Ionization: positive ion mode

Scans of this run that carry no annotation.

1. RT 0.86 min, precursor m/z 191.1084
intense, over 50%: 127.087 | moderate, 10 to 50%: 84.044, 84.081, 85.027, 100.076, 128.072, 144.033, 173.091, 174.077 | faint, up to 10%: 98.062, 128.091, 130.086, 173.122, 173.126

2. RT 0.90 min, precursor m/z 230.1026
intense, over 50%: 127.032, 186.076 | moderate, 10 to 50%: 172.059, 186.094 | faint, up to 10%: 96.080, 98.060, 100.022, 116.065, 128.036, 142.087, 168.067, 186.115, 186.126, 187.103

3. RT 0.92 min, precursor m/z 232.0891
intense, over 50%: 186.077 | moderate, 10 to 50%: 127.033, 172.060, 186.105 | faint, up to 10%: 80.050, 96.079, 126.057, 128.036, 144.065, 158.079, 168.064, 173.065, 187.080, 232.087

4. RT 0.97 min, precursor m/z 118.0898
intense, over 50%: 118.087 | faint, up to 10%: 111.913, 111.981, 112.068, 112.146, 116.064

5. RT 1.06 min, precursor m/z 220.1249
intense, over 50%: 84.044, 130.050, 132.994, 136.950, 142.049, 144.105, 156.063, 162.968 | moderate, 10 to 50%: 84.080, 130.062, 158.053, 161.056, 177.006, 202.115

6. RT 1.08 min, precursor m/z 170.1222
intense, over 50%: 126.090, 128.076, 152.102 | moderate, 10 to 50%: 81.072, 96.090, 108.081, 124.047, 124.081, 127.038, 127.083, 128.062, 132.963, 153.087, 160.090

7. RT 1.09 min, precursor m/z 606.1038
intense, over 50%: 152.057, 444.031 | moderate, 10 to 50%: 138.052, 204.091 | faint, up to 10%: 147.062, 151.949, 153.059, 186.075, 282.184, 325.043, 444.059, 444.094, 445.020, 445.034

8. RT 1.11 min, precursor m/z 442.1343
intense, over 50%: 118.086 | moderate, 10 to 50%: 97.028, 213.016, 325.044, 397.157 | faint, up to 10%: 98.030, 113.032, 119.091, 152.056, 195.009, 231.076, 326.047, 379.144, 397.117

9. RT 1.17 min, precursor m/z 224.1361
intense, over 50%: 91.055, 93.069, 165.056 | moderate, 10 to 50%: 79.056, 85.028, 105.046, 107.076, 119.049, 121.064, 122.020, 130.048, 166.053, 178.966, 180.123

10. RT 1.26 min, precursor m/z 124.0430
intense, over 50%: 124.041 | moderate, 10 to 50%: 80.049, 97.033, 97.070, 112.044

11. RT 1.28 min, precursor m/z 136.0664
intense, over 50%: 79.053, 91.039, 92.028, 107.947, 110.102, 120.076

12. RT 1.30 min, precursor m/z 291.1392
intense, over 50%: 175.119 | moderate, 10 to 50%: 130.049, 144.062, 148.083, 158.095, 214.064, 214.074, 229.111, 231.110, 232.078, 232.098, 238.078, 238.089, 244.130

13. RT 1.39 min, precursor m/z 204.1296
intense, over 50%: 85.028 | moderate, 10 to 50%: 118.943, 145.048, 204.128 | faint, up to 10%: 81.058, 85.053, 86.031, 114.093, 144.102, 145.107, 146.057, 151.011, 163.124, 180.977

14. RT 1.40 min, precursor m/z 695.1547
intense, over 50%: 348.070 | moderate, 10 to 50%: 136.062, 349.075 | faint, up to 10%: 137.062, 348.110, 348.132

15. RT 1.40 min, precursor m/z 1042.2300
intense, over 50%: 348.071 | moderate, 10 to 50%: 349.073, 695.136 | faint, up to 10%: 136.061, 695.179, 696.138

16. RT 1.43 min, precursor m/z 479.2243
intense, over 50%: 186.106, 230.092 | moderate, 10 to 50%: 121.077, 127.031, 136.063, 183.087, 185.099, 230.112, 230.125, 231.101, 435.221, 436.213, 436.227, 437.229

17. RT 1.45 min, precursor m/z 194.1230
intense, over 50%: 135.044 | moderate, 10 to 50%: 84.044, 89.038, 95.046, 105.031, 107.050, 108.052, 115.088, 135.060, 138.068, 149.089, 150.089, 190.965, 194.121

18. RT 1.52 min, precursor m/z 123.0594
intense, over 50%: 80.050 | moderate, 10 to 50%: 78.034, 96.045 | faint, up to 10%: 79.040, 80.077, 80.080, 81.052, 94.064, 105.045, 105.054, 106.027

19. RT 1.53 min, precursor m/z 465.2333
intense, over 50%: 233.113 | moderate, 10 to 50%: 104.071, 216.086 | faint, up to 10%: 84.043, 87.044, 130.050, 170.082, 187.111, 198.079, 217.090, 233.143, 233.156, 234.117, 235.131

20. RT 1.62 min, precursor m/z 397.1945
intense, over 50%: 86.061, 268.141 | moderate, 10 to 50%: 84.044, 130.051, 151.084, 152.073, 197.094, 197.104, 215.104, 215.112, 250.128, 379.164, 380.155, 380.177

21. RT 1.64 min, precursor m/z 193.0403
intense, over 50%: 111.009, 129.019, 135.043, 139.003 | moderate, 10 to 50%: 87.012, 89.040, 95.048, 107.047, 107.055, 123.051, 129.126, 135.092, 136.045, 165.101

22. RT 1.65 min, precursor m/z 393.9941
intense, over 50%: 197.092, 250.125, 380.164 | moderate, 10 to 50%: 84.048, 98.058, 159.075, 167.038, 195.076, 203.087, 209.086, 255.015, 306.006, 338.976, 376.148

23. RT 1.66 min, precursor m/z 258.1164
intense, over 50%: 84.045, 130.049 | moderate, 10 to 50%: 85.047, 129.068, 147.076, 167.081, 195.077, 241.081 | faint, up to 10%: 130.075, 131.053, 168.088, 176.986, 213.093, 241.099

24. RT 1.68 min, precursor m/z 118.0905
intense, over 50%: 88.077, 100.038 | moderate, 10 to 50%: 96.127, 112.846

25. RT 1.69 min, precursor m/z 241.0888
intense, over 50%: 84.045 | moderate, 10 to 50%: 79.019, 89.038, 109.100, 117.935, 130.051, 130.066, 132.956, 159.966, 186.105, 190.982, 193.103, 195.076, 230.095

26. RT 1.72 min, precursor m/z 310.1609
intense, over 50%: 121.077, 250.119 | moderate, 10 to 50%: 84.044, 93.063, 94.063, 104.050, 109.076, 232.106, 233.092, 238.121, 248.091, 251.121, 276.091, 294.095

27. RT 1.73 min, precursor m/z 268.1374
intense, over 50%: 94.065, 121.076, 232.108 | moderate, 10 to 50%: 84.044, 95.068, 104.049, 106.066, 122.061, 122.078, 123.068, 130.050, 137.045, 233.093, 250.121

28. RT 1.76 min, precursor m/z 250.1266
intense, over 50%: 121.076 | moderate, 10 to 50%: 84.045, 122.081, 130.052, 187.087, 232.109, 233.092 | faint, up to 10%: 89.037, 91.054, 104.048, 105.057, 106.067, 186.106, 233.107

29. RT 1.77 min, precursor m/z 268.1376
intense, over 50%: 94.065, 121.076 | moderate, 10 to 50%: 84.044, 104.049, 106.066, 122.060, 122.079, 123.068, 130.050, 187.086, 232.108, 233.092, 233.111, 250.119

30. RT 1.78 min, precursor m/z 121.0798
intense, over 50%: 91.058, 94.064, 104.048, 105.057 | moderate, 10 to 50%: 78.046, 79.038, 90.944, 92.056, 95.049, 95.070, 96.044, 104.068, 105.040, 106.066

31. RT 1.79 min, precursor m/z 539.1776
intense, over 50%: 250.120, 251.121, 268.122, 269.136 | moderate, 10 to 50%: 94.070, 121.079, 122.079, 232.107, 252.128, 253.948, 270.132, 324.086, 412.091, 412.116

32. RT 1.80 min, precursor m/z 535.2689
intense, over 50%: 250.118, 268.129 | moderate, 10 to 50%: 94.065, 121.077, 232.107, 251.123, 269.133 | faint, up to 10%: 122.060, 123.068, 130.050, 187.087, 233.094, 233.109, 250.157

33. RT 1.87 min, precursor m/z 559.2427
intense, over 50%: 250.118, 268.129 | moderate, 10 to 50%: 94.064, 121.075, 232.110, 269.130 | faint, up to 10%: 84.047, 122.060, 123.067, 205.096, 233.088, 251.125, 251.138, 290.111

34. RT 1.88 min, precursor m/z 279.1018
intense, over 50%: 149.023, 153.956, 176.984 | moderate, 10 to 50%: 135.946, 136.953, 162.973, 177.988, 194.994, 195.999, 203.002, 219.059, 219.073, 221.016, 236.032

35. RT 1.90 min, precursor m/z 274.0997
intense, over 50%: 97.029, 130.050, 176.984, 238.071 | moderate, 10 to 50%: 84.047, 114.054, 127.036, 142.048, 154.051, 192.065, 194.995, 226.074, 256.085, 256.107

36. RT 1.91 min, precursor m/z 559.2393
intense, over 50%: 250.120, 268.129 | moderate, 10 to 50%: 121.076, 232.105, 251.117, 268.149, 269.129 | faint, up to 10%: 122.057, 130.049, 233.087, 268.176, 298.090, 314.095, 387.015

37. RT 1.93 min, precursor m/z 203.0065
intense, over 50%: 159.971 | moderate, 10 to 50%: 101.975, 115.980, 120.981, 130.975, 131.977, 132.988, 134.975, 138.053, 152.006, 153.008, 156.098, 177.952, 177.987

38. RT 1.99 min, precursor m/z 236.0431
intense, over 50%: 135.966, 192.067, 193.028 | moderate, 10 to 50%: 106.992, 108.081, 125.010, 130.055, 132.998, 152.123, 152.995, 175.015, 177.997, 192.988, 194.988

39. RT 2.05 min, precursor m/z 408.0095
intense, over 50%: 207.966, 225.977, 307.981, 325.993 | moderate, 10 to 50%: 90.949, 162.967, 179.971, 180.968, 190.962, 208.976, 290.986, 308.977, 308.993, 310.974

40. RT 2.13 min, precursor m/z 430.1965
intense, over 50%: 266.115 | moderate, 10 to 50%: 92.049, 120.044, 121.055, 136.061, 137.072, 175.084, 267.115, 301.144 | faint, up to 10%: 130.049, 147.089, 195.077, 204.085, 238.123

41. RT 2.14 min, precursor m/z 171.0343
intense, over 50%: 85.075, 125.024, 153.042, 153.046 | moderate, 10 to 50%: 88.048, 93.007, 96.070, 97.028, 97.043, 98.032, 110.036, 126.029, 153.101, 154.020

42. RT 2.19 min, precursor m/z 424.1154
intense, over 50%: 192.033, 259.039, 295.059 | moderate, 10 to 50%: 114.001, 156.010, 174.020, 214.017, 260.022, 277.049, 296.060, 349.070 | faint, up to 10%: 186.023, 189.033, 232.029

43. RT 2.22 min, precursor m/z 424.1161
intense, over 50%: 259.038, 295.060 | moderate, 10 to 50%: 114.001, 156.012, 192.032, 214.016, 260.022, 277.050, 296.064, 349.071 | faint, up to 10%: 84.045, 186.024, 278.035, 361.072

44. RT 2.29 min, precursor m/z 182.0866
intense, over 50%: 91.054, 119.050, 123.044, 136.076 | moderate, 10 to 50%: 92.057, 95.049, 107.049, 137.079, 147.044, 165.053 | faint, up to 10%: 77.038, 118.064, 120.052, 124.048

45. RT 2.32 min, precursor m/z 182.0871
intense, over 50%: 91.054, 119.050, 123.044, 136.076 | moderate, 10 to 50%: 95.049, 107.049, 137.079, 147.044, 165.055 | faint, up to 10%: 92.058, 94.041, 118.065, 120.054, 124.047

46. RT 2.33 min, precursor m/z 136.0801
intense, over 50%: 91.053 | moderate, 10 to 50%: 107.049, 119.050 | faint, up to 10%: 81.074, 92.058, 94.041, 107.071, 108.054, 109.065, 118.064, 119.060, 136.076

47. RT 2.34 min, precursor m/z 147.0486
intense, over 50%: 91.054, 119.049 | moderate, 10 to 50%: 147.045 | faint, up to 10%: 84.026, 84.113, 90.965, 91.076, 108.117, 114.061, 118.849, 118.935, 121.037, 125.960, 125.969

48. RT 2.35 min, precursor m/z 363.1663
intense, over 50%: 136.076, 165.055, 182.082 | moderate, 10 to 50%: 91.053, 119.049, 123.044, 147.045 | faint, up to 10%: 95.049, 123.058, 124.047, 137.078, 166.058, 183.085, 183.100

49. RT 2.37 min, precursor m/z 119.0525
intense, over 50%: 91.054 | moderate, 10 to 50%: 103.054, 119.050 | faint, up to 10%: 91.118, 92.059, 92.076, 92.125, 93.047, 95.052, 105.039, 110.057, 111.971

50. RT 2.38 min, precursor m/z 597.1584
intense, over 50%: 182.081, 254.009, 417.075 | moderate, 10 to 50%: 136.073, 165.055, 208.004, 208.014, 252.012, 372.075, 415.090, 417.055, 418.076, 419.091, 469.230

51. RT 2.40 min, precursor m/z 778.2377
intense, over 50%: 182.081, 417.083 | moderate, 10 to 50%: 136.075, 165.057, 218.995, 254.004, 255.029, 342.017, 372.084, 426.102, 455.536, 597.131, 597.173, 597.482

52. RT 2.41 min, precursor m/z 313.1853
intense, over 50%: 136.076, 165.053, 182.081 | moderate, 10 to 50%: 86.095, 91.055, 95.049, 119.050, 123.043, 132.105, 136.087, 147.047, 166.057 | faint, up to 10%: 118.067, 182.103

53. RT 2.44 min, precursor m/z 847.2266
intense, over 50%: 295.061, 424.102 | moderate, 10 to 50%: 192.035, 259.039, 260.024, 424.145, 425.112 | faint, up to 10%: 190.982, 424.188, 427.150, 446.404, 535.526, 541.869, 565.065

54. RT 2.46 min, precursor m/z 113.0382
intense, over 50%: 95.025, 96.008 | moderate, 10 to 50%: 95.913, 96.018 | faint, up to 10%: 71.953, 72.956, 98.980

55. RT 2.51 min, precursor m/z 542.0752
intense, over 50%: 256.988 | moderate, 10 to 50%: 162.968, 202.975, 244.987, 278.982, 295.979, 316.001, 317.016, 370.010, 372.017, 428.023, 428.034, 430.021, 542.073

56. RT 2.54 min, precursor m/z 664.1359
intense, over 50%: 136.063, 348.071, 524.061, 542.074 | moderate, 10 to 50%: 96.013, 96.112, 178.070, 245.082, 253.721, 260.162, 304.957, 428.042, 459.504, 643.924

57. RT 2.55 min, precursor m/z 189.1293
intense, over 50%: 84.045, 130.050, 172.098 | moderate, 10 to 50%: 102.054, 150.954, 162.971 | faint, up to 10%: 80.048, 116.960, 118.978, 120.066, 134.960, 152.947, 163.907, 168.059

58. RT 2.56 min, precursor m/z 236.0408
intense, over 50%: 176.984, 192.069 | moderate, 10 to 50%: 125.002, 125.015, 126.008, 129.041, 132.993, 139.049, 151.062, 153.958, 162.971, 164.074, 177.987, 193.022

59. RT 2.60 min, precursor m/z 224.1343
intense, over 50%: 91.054, 93.070, 121.067, 165.055 | moderate, 10 to 50%: 93.079, 95.051, 119.058, 136.950, 166.057 | faint, up to 10%: 97.007, 108.049, 118.941, 149.005, 163.032

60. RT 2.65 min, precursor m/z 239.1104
intense, over 50%: 110.060, 222.075 | moderate, 10 to 50%: 84.044, 130.050, 175.086 | faint, up to 10%: 92.048, 102.056, 108.043, 111.063, 130.060, 176.073, 194.077, 194.087, 223.080
